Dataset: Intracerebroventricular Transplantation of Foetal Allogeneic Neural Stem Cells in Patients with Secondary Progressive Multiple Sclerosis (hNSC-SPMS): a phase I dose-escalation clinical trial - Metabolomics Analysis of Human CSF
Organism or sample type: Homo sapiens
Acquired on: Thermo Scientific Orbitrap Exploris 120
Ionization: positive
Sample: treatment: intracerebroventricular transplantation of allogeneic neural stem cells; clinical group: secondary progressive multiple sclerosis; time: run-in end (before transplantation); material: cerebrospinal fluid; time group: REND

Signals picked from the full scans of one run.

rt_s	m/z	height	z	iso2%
83	292.8767	5.0e4	-	-
83	170.4693	4.6e4	-	-
83	282.9105	4.5e4	-	-
83	171.9930	8.1e5	1	-
83	119.5280	7.9e4	-	-
83	169.9977	4.6e4	-	-
83	158.0029	3.9e5	1	-
83	87.0806	2.4e5	-	-
83	70.0125	1.6e5	-	-
83	87.0041	1.6e5	-	-
83	91.0276	6.2e4	-	-
84	101.0118	5.1e4	-	-
84	84.0809	1.4e5	-	-
84	71.0290	7.1e4	-	-
85	90.0085	8.3e4	-	-
86	167.9634	4.9e4	-	-
86	101.0963	1.5e5	-	-
86	239.2369	8.8e4	-	-
87	110.5219	5.7e4	-	-
87	148.0185	5.5e4	-	-
87	237.2213	6.5e4	-	-
87	299.0618	1.1e5	-	-
88	90.0084	6.9e4	-	-
88	135.0805	4.6e4	-	-
88	120.0809	4.3e5	1	-
88	79.0179	3.0e5	-	-
88	131.9037	5.5e4	-	-
89	167.0896	3.6e5	-	-
89	130.0080	8.5e4	-	-
89	90.0085	8.8e4	-	-
90	149.9530	1.2e5	-	-
91	173.0807	5.0e4	-	-
91	556.1726	6.0e4	-	-
93	110.5218	4.6e4	-	-
95	124.0394	8.7e4	-	-
95	101.0793	4.9e4	-	-
96	151.9497	7.6e4	-	-
97	175.0899	5.9e4	-	-
97	99.0139	1.3e5	-	-
97	90.0085	6.9e4	-	-
